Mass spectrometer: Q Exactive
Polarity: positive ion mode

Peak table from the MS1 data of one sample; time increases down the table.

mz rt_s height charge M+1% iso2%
261.071 432 4.5e5 - - -
461.070 432 4.3e5 1 18 -
553.155 432 4.0e5 - - -
424.144 432 3.5e5 - - -
693.238 432 3.0e5 - - -
536.142 432 2.7e5 - - -
478.083 432 2.6e5 - - -
190.084 432 2.2e5 - - -
440.139 432 2.0e5 - - -
465.152 432 2.0e5 - - -
686.227 432 2.0e5 - - -
426.104 432 1.9e5 - - -
517.172 432 1.8e5 - - -
304.150 432 1.6e5 - - -
492.151 432 1.4e5 - - -
376.134 432 1.4e5 - - -
691.219 432 1.2e5 - - -
570.183 432 1.2e5 - - -
468.152 432 1.2e5 - - -
669.215 432 1.1e5 - - -
542.154 432 1.1e5 - - -
172.060 432 1.0e5 - - -
552.171 432 9.9e4 - - -
350.088 432 9.2e4 - - -
346.054 432 9.1e4 - - -
305.146 432 9.0e4 - - -
268.082 432 8.8e4 - - -
675.227 432 7.4e4 - - -
430.158 432 6.6e4 - - -
177.160 432 6.5e4 - - -
535.145 432 6.3e4 - - -
168.069 433 5.5e5 - - -
413.120 433 4.6e5 - - -
190.107 433 4.5e5 - - -
378.083 433 4.3e5 1 17 -
418.075 433 4.2e5 1 14 -
271.092 433 3.7e5 - - -
130.050 433 3.5e5 - - -
560.165 433 3.5e5 - - -
493.148 433 3.5e5 1 22 -
515.152 433 3.3e5 1 15 -
187.108 433 3.3e5 - - -
116.037 433 3.2e5 - - -
437.108 433 2.8e5 - - -
558.146 433 2.8e5 - - -
576.157 433 2.6e5 - - -
157.097 433 2.5e5 - - -
571.182 433 2.4e5 - - -
139.050 433 2.3e5 - - -
510.161 433 2.3e5 - - -
360.072 433 2.1e5 - - -
497.142 433 2.1e5 - - -
578.176 433 1.8e5 - - -
539.155 433 1.8e5 - - -
473.142 433 1.7e5 - - -
345.142 433 1.7e5 - - -
315.118 433 1.6e5 - - -
395.110 433 1.6e5 - - -
422.109 433 1.5e5 - - -
376.098 433 1.5e5 - - -
478.100 433 1.5e5 - - -
538.121 433 1.4e5 - - -
655.199 433 1.4e5 - - -
332.078 433 1.4e5 - - -
353.118 433 1.3e5 - - -
258.108 433 1.3e5 - - -
351.101 433 1.1e5 - - -
455.131 433 1.1e5 - - -
521.094 433 1.0e5 - - -
417.079 433 1.0e5 - - -
420.094 433 1.0e5 - - -
193.083 433 9.9e4 - - -
407.165 433 9.7e4 - - -
524.141 433 9.2e4 - - -
284.077 433 8.7e4 - - -
364.123 433 8.3e4 - - -
477.102 433 8.3e4 - - -
400.125 433 8.0e4 - - -
491.152 433 7.5e4 - - -
472.145 433 7.5e4 - - -
521.142 433 7.3e4 - - -
477.044 433 7.2e4 - - -
233.046 433 6.2e4 - - -
484.146 433 6.1e4 - - -
157.061 435 4.9e5 - - -
405.113 435 4.8e5 1 24 -
468.137 435 4.1e5 - - -
163.059 435 3.8e5 - - -
261.144 435 3.4e5 - - -
116.038 435 3.3e5 - - -
282.083 435 3.3e5 - - -
540.137 435 3.1e5 - - -
201.039 435 3.1e5 - - -
207.062 435 2.6e5 - - -
116.105 435 2.4e5 - - -
286.091 435 2.3e5 - - -
333.128 435 2.0e5 - - -
553.171 435 2.0e5 - - -
292.102 435 1.9e5 - - -
260.076 435 1.9e5 - - -
217.118 435 1.7e5 - - -
189.039 435 1.5e5 - - -
405.082 435 1.2e5 - - -
342.102 435 1.1e5 - - -
334.113 435 1.1e5 - - -
412.124 435 1.1e5 - - -
449.140 435 1.1e5 - - -
384.094 435 1.0e5 - - -
421.145 435 1.0e5 - - -
111.019 435 9.8e4 - - -
514.158 435 9.3e4 - - -
116.079 435 9.2e4 - - -
305.097 435 8.0e4 - - -
557.164 435 7.8e4 - - -
310.175 435 7.7e4 - - -
158.045 435 7.5e4 - - -
184.060 435 7.1e4 - - -
495.115 435 7.0e4 - - -
359.076 435 6.3e4 - - -
290.086 435 6.2e4 - - -
414.104 436 4.1e5 - - -
392.118 436 2.4e5 - - -
315.034 436 1.9e5 - - -
370.114 436 1.6e5 - - -
306.081 436 1.5e5 - - -
522.126 436 1.4e5 - - -
255.061 436 1.3e5 - - -
470.152 436 1.2e5 - - -
272.076 436 9.7e4 - - -
316.102 436 9.3e4 - - -
310.076 436 9.1e4 - - -
171.029 436 9.1e4 - - -
218.046 436 9.0e4 - - -
354.202 436 8.0e4 - - -
244.093 436 7.1e4 - - -
434.129 436 7.0e4 - - -
129.018 436 6.0e4 - - -
128.071 436 5.9e4 - - -
175.108 436 5.9e4 - - -
270.073 438 3.5e5 - - -
466.119 438 2.9e5 - - -
369.042 438 1.3e5 - - -
290.111 438 1.2e5 - - -
526.121 438 8.7e4 - - -
243.061 438 7.5e4 - - -
462.160 438 7.3e4 - - -
786.598 438 7.3e4 - - -
313.127 438 6.6e4 - - -
142.086 438 5.4e4 - - -
176.092 439 3.0e5 - - -
155.010 439 2.5e5 - - -
544.132 439 2.4e5 - - -
176.055 439 1.5e5 - - -
326.107 439 1.2e5 - - -
114.091 439 7.8e4 - - -
161.056 439 6.2e4 - - -
423.092 441 4.3e5 - - -
528.136 441 1.7e5 - - -
274.055 441 1.1e5 - - -
236.057 441 1.1e5 - - -
470.130 441 1.0e5 - - -
428.083 441 9.0e4 - - -
412.089 441 8.9e4 - - -
413.107 441 8.2e4 - - -
541.180 441 8.0e4 - - -
256.092 441 7.5e4 - - -
113.071 441 6.3e4 - - -
176.113 441 5.7e4 - - -
291.082 441 5.1e4 - - -
150.058 442 3.6e5 - - -
446.058 442 2.5e5 - - -
538.162 442 2.1e5 - - -
630.189 442 1.8e5 - - -
189.123 442 1.8e5 - - -
469.036 442 1.6e5 - - -
347.097 442 1.4e5 - - -
463.029 442 1.3e5 - - -
587.195 442 1.3e5 - - -
350.119 442 8.9e4 - - -
412.108 442 5.6e4 - - -
616.173 444 5.4e5 1 18 -
606.147 444 3.5e5 1 23 -
119.049 444 2.6e5 - - -
648.199 444 2.1e5 - - -
233.135 444 1.8e5 - - -
230.066 444 1.3e5 - - -
620.161 444 1.3e5 - - -
588.136 444 1.2e5 - - -
638.174 444 1.1e5 - - -
598.163 444 1.1e5 - - -
356.121 444 9.9e4 - - -
366.148 444 9.9e4 - - -
577.167 444 9.8e4 - - -
354.128 444 7.7e4 - - -
344.097 444 6.8e4 - - -
192.179 444 6.7e4 - - -
569.184 444 6.6e4 - - -
500.182 444 6.3e4 - - -
166.086 444 5.3e4 - - -
144.096 445 2.5e5 - - -
